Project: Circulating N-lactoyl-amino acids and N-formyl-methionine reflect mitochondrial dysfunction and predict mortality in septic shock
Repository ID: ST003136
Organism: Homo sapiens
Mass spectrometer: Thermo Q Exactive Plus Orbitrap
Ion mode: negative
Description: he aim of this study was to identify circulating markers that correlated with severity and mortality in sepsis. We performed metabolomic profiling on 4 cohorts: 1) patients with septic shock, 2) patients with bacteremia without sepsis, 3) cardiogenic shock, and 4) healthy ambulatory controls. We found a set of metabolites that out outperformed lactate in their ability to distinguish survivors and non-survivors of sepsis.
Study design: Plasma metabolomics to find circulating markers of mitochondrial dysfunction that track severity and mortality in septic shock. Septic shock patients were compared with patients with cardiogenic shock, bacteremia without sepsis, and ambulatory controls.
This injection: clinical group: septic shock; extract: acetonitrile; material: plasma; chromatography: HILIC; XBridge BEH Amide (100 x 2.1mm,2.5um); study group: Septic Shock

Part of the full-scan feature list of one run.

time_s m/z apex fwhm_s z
374 669.479 6.3e5 11 -
374 768.020 6.0e5 9 2
374 594.990 5.6e5 13 -
374 534.016 5.4e5 10 -
374 616.497 5.1e5 8 -
374 944.006 5.1e5 7 -
374 880.047 5.0e5 9 1
374 809.022 5.0e5 9 -
374 647.972 4.5e5 9 -
374 914.987 4.5e5 3 -
374 739.502 4.4e5 9 -
374 635.991 4.3e5 13 2
374 606.970 3.9e5 7 -
374 628.478 3.8e5 10 -
374 81.991 3.4e5 31 -
374 553.013 3.4e5 14 -
374 676.993 3.2e5 9 -
374 885.964 3.2e5 17 -
374 884.955 3.1e5 13 -
374 955.988 2.8e5 7 -
374 845.466 2.7e5 9 -
374 511.026 2.2e5 34 -
375 532.983 7.6e5 22 -
375 598.955 4.6e5 8 -
375 413.170 3.6e5 6 -
375 347.020 3.1e5 33 -
375 565.969 2.9e5 9 -
375 126.017 1.4e5 8 -
376 119.017 1.2e6 6 -
376 450.980 9.2e5 21 -
376 401.130 9.0e5 5 -
376 368.977 6.2e5 18 -
376 262.104 3.5e5 5 -
378 104.036 1.0e6 6 -
378 204.971 7.7e5 6 -
378 222.062 7.0e5 3 -
378 87.009 6.4e5 12 -
378 118.051 6.4e5 5 -
378 286.974 6.0e5 5 -
378 76.970 4.5e5 3 -
378 164.978 3.6e5 3 -
378 176.044 2.5e5 13 -
378 127.051 1.9e5 5 -
378 96.009 1.9e5 163 -
378 113.036 1.8e5 11 -
378 114.020 1.6e5 24 -
378 97.030 1.0e5 6 -
378 172.998 8.6e4 6 -
379 347.003 3.8e5 8 -
379 117.019 3.5e5 8 -
379 496.178 3.2e5 7 -
379 539.033 2.5e5 6 -
379 255.233 2.2e5 230 -
379 621.036 2.1e5 6 -
379 128.035 1.9e5 11 -
379 93.046 1.6e5 5 -
379 149.045 1.6e5 18 -
379 687.008 1.5e5 7 -
379 367.105 1.3e5 5 -
379 663.046 1.2e5 5 -
379 174.088 1.2e5 7 -
379 404.105 1.1e5 7 -
379 227.005 7.3e4 7 -
379 227.087 7.1e4 24 -
379 644.998 6.0e4 8 -
379 140.897 5.4e4 7 -
380 671.077 8.6e5 3 1
380 146.046 8.2e5 6 -
380 147.030 7.8e5 8 -
380 261.073 7.3e5 6 -
380 132.030 7.0e5 8 -
380 166.015 6.7e5 6 -
380 581.044 6.3e5 6 1
380 693.058 6.0e5 3 -
380 341.109 5.0e5 28 1
380 355.088 3.2e5 6 -
380 135.027 3.2e5 7 -
380 431.023 2.8e5 5 -
380 190.036 2.8e5 5 -
380 166.984 2.7e5 8 -
380 395.056 2.7e5 6 -
380 117.016 2.5e5 7 -
380 457.031 2.2e5 6 -
380 143.035 1.9e5 9 -
380 377.086 1.9e5 6 -
380 175.072 1.9e5 3 -
380 78.265 1.7e5 5 -
380 177.040 1.6e5 8 -
380 733.051 1.5e5 5 -
380 110.009 1.4e5 5 -
380 268.086 1.3e5 3 -
380 162.049 1.3e5 8 -
380 160.061 1.3e5 7 -
380 343.125 1.3e5 5 -
380 145.014 1.3e5 5 -
380 293.176 1.2e5 12 -
380 357.029 1.2e5 6 -
380 153.999 1.1e5 5 -
380 487.178 1.1e5 5 -
380 228.024 1.0e5 7 -
380 103.004 1.0e5 23 -
380 121.044 9.9e4 8 -
380 316.115 8.9e4 3 -
380 440.999 8.0e4 6 -
380 102.056 6.4e4 12 -
380 379.082 6.3e4 11 -
380 562.994 6.0e4 6 -
380 83.014 5.4e4 11 -
380 727.002 4.9e4 8 -
380 168.028 4.5e4 6 -
380 214.049 4.4e4 6 -
381 149.009 8.7e5 5 -
381 115.004 4.4e5 8 -
381 122.025 3.6e5 5 -
381 351.009 3.1e5 6 -
381 247.094 2.4e5 6 -
381 201.025 2.1e5 7 -
381 203.067 1.4e5 9 -
381 376.119 1.0e5 5 -
381 112.040 7.0e4 11 -
381 94.030 5.6e4 7 -
381 95.014 4.4e4 12 -
382 140.963 1.7e5 4 -
382 72.009 1.0e5 23 -
382 165.019 7.0e4 5 -
382 124.040 4.6e4 22 -
383 396.115 2.1e5 5 -
383 91.030 2.1e5 24 -
383 162.960 8.0e4 14 -
383 155.035 7.8e4 22 -
383 104.044 7.5e4 22 -
385 112.937 1.3e6 5 -
385 182.989 1.4e5 17 -
385 118.041 1.4e5 23 -
385 158.989 8.3e4 23 -
385 143.108 6.9e4 22 -
385 123.048 6.5e4 19 -
385 157.994 5.8e4 22 -
385 111.045 5.0e4 18 -
386 100.986 8.2e5 18 -
386 215.067 5.0e5 7 1
386 255.060 2.5e5 6 -
386 80.012 1.5e5 16 -
386 277.042 1.1e5 6 -
386 310.935 1.0e5 9 -
386 188.939 9.3e4 14 -
386 74.024 8.4e4 17 -
386 156.001 6.2e4 23 -
387 233.078 7.1e5 7 1
387 101.025 5.2e5 101 -
387 171.041 1.6e5 7 -
387 255.048 1.3e5 7 -
387 285.989 1.2e5 11 -
387 178.072 1.2e5 13 -
387 335.139 7.5e4 12 -
387 217.033 7.4e4 11 -
387 598.955 7.0e4 9 -
387 622.916 6.7e4 7 -
387 359.045 5.8e4 6 -
387 134.047 4.8e4 13 -
387 556.944 4.7e4 7 -
388 353.149 6.5e5 9 -
388 185.076 3.9e5 11 -
388 413.170 2.5e5 7 -
388 352.946 2.0e5 10 -
388 325.114 1.8e5 6 -
388 229.093 1.8e5 11 -
388 508.218 1.5e5 10 -
388 416.145 1.4e5 11 -
388 392.938 1.1e5 10 -
388 435.152 9.9e4 10 -
388 423.112 9.8e4 14 -
388 474.941 9.0e4 8 -
388 352.146 8.7e4 11 -
388 389.126 8.4e4 11 -
388 90.010 7.6e4 23 -
388 458.910 6.5e4 7 -
388 228.932 5.7e4 10 -
388 376.907 5.0e4 7 -
390 172.958 6.7e5 11 -
390 357.104 3.5e5 6 1
390 270.943 2.1e5 11 -
390 92.026 8.9e4 25 -
390 173.957 7.0e4 9 -
390 220.945 6.2e4 16 -
390 171.006 5.9e4 15 -
391 344.006 5.3e5 6 -
391 91.030 2.4e5 7 -
391 147.041 1.1e5 6 -
391 365.988 9.8e4 5 -
391 318.020 6.5e4 9 -
391 344.958 4.5e4 9 -
392 296.038 5.4e5 12 1
392 274.105 3.9e5 5 -
392 93.010 1.5e5 22 -
392 404.944 6.5e4 7 -
393 200.945 1.2e6 7 -
393 178.963 9.3e5 6 -
393 236.078 1.9e5 10 -
393 433.002 1.2e5 5 -
